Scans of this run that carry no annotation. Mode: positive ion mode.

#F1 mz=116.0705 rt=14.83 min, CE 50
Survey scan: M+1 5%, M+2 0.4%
70.065	100
116.071	21

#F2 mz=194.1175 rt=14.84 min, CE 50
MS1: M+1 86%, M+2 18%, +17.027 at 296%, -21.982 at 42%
135.045	100
138.870	50
143.904	47
156.188	47
168.191	48

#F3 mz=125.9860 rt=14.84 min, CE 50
51.399	75
56.817	70
57.762	75
83.831	87
84.960	100
97.345	85

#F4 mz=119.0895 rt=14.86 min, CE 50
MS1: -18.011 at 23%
55.263	66
56.257	54
59.955	55
68.091	54
73.084	100

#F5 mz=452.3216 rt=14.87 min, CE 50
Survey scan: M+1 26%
50.039	32
65.774	38
96.150	33
146.741	32
157.733	36
158.695	39
228.423	100

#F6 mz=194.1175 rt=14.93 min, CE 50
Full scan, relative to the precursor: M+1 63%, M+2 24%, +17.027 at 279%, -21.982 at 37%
61.223	35
94.306	41
96.835	40
135.045	100

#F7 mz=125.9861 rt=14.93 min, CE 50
49.069	69
70.065	67
84.960	100

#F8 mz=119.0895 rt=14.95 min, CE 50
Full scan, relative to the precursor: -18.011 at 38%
41.958	63
73.067	76
73.084	100
107.861	83

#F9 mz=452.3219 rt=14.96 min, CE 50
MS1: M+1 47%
143.158	100
199.112	83
215.194	95
218.088	97
340.412	89

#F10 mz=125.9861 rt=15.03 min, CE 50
45.708	91
59.800	89
70.065	90
84.960	100
89.426	96

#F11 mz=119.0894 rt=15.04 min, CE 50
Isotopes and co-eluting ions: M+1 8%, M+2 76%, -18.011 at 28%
46.153	52
52.530	44
54.971	43
73.084	100
95.279	48
113.759	46
115.127	52

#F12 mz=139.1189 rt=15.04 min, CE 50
46.511	81
77.731	83
98.888	100
111.091	92

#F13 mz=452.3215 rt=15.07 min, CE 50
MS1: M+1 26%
76.258	30
117.534	28
228.420	100
350.474	29

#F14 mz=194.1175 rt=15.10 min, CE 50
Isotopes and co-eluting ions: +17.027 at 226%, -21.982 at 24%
45.266	47
51.072	44
58.065	50
59.460	43
80.182	41
135.044	100

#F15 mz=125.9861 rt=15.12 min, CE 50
84.960	100
108.871	54

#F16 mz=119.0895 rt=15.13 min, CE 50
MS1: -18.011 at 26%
62.920	51
69.416	49
72.831	56
73.084	100
75.571	50
116.216	60

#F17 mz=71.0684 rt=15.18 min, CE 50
45.256	8
71.068	100

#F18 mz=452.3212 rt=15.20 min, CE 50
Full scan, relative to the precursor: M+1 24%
85.797	25
94.794	24
99.505	31
99.901	26
119.523	29
129.255	26
135.847	26
228.421	100

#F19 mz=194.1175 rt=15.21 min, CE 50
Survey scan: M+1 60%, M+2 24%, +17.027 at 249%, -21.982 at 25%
49.120	49
63.612	53
68.835	59
124.112	52
135.043	100
174.713	52
179.944	54

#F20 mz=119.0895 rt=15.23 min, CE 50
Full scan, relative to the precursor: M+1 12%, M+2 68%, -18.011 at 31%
57.516	57
72.081	60
73.084	100
94.389	52

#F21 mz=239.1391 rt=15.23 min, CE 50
52.821	66
68.698	60
78.076	60
91.221	60
98.060	96
145.787	60
173.505	57
200.957	62
228.408	100

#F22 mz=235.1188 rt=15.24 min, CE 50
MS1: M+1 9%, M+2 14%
63.892	21
70.065	48
110.071	100
162.103	37
235.121	73

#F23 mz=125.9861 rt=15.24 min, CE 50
41.527	99
47.718	90
48.703	97
49.740	87
84.550	98
90.465	93
106.814	100

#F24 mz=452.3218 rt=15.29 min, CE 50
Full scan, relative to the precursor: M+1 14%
53.172	23
55.810	22
228.414	100
306.847	23
321.921	28

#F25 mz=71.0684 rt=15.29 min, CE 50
40.151	9
71.068	100

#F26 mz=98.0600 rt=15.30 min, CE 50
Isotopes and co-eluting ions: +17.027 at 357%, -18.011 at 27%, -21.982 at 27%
70.065	100
98.060	37

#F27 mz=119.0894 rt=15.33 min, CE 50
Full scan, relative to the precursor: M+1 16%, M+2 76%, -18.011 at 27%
40.578	58
46.072	56
48.636	58
52.159	60
58.432	52
68.874	58
103.054	100
103.501	70
107.821	51
113.504	67

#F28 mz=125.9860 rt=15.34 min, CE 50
50.783	78
109.074	100
111.285	75

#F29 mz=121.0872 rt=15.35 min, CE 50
56.049	14
74.079	41
93.070	17
96.078	14
103.054	34
104.058	49
104.071	19
121.084	100

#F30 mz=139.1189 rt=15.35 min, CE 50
40.529	84
46.696	69
92.110	78
132.312	81
139.123	100

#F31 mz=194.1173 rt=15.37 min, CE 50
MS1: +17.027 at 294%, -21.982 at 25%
45.922	65
48.515	57
51.350	59
135.045	100
147.637	66

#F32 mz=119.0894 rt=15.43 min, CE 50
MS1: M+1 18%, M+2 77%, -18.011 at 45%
74.884	76
76.390	100

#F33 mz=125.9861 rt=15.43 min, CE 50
70.065	100
73.922	55
84.960	82

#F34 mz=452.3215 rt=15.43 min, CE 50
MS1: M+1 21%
52.065	97
56.891	93
105.068	95
304.679	100

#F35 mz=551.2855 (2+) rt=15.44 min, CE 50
122.022	12
129.102	21
228.418	100

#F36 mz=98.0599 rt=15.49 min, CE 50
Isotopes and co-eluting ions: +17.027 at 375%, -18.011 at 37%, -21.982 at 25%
70.065	100
98.060	29

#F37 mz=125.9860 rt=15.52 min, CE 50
70.065	85
84.960	100
97.882	63
104.952	56
109.074	86

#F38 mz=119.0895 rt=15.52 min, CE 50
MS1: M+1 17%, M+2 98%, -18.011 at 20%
52.586	89
75.707	100
94.542	85
113.055	97

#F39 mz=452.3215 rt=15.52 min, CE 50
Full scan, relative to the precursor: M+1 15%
65.946	53
77.289	46
94.605	42
106.188	45
131.763	52
137.123	44
178.608	51
228.423	100
353.875	52

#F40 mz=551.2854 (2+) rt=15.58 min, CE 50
127.684	64
128.659	52
129.103	66
207.310	52
212.712	51
219.378	60
221.846	57
224.629	56
228.409	100
228.435	87
363.991	52

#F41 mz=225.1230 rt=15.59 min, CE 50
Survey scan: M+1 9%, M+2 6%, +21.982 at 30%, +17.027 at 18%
58.065	97
84.044	87
86.097	100
111.056	48
168.069	41
197.164	33
225.126	73

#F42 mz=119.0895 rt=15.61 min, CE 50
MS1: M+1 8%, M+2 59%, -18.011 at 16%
40.595	66
43.168	44
45.325	49
46.120	52
47.224	52
50.396	52
73.084	100
94.420	65
98.828	57

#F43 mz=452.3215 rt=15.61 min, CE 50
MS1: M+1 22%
83.943	24
90.475	21
116.774	25
228.428	100

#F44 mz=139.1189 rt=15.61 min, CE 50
42.401	99
65.691	81
70.065	100
88.209	89
104.712	82
111.191	85
116.729	84

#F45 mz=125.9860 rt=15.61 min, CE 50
78.080	46
84.960	100

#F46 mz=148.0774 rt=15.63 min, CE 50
44.356	66
46.151	69
49.676	62
63.583	63
63.677	76
66.368	67
75.909	79
84.044	100
106.316	71
109.658	70

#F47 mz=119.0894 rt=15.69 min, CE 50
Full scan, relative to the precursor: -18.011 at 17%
63.724	67
73.084	100

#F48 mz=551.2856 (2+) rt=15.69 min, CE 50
228.408	100
228.439	35
257.258	16
297.326	16
332.562	19
521.669	16
812.198	16
1053.537	17

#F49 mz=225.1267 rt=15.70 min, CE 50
58.065	91
84.044	100
86.096	61
114.981	21
225.125	61

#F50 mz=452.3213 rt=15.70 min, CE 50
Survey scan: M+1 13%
59.069	83
69.889	83
168.961	100
212.757	93

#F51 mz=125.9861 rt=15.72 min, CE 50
41.227	76
109.074	100

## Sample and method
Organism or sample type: Escherichia coli
Mass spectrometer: Thermo Orbitrap Exploris 240
This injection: time: 4 h; strain: clinical isolate; dose: 4x MIC; material: culture supernatant
Dataset: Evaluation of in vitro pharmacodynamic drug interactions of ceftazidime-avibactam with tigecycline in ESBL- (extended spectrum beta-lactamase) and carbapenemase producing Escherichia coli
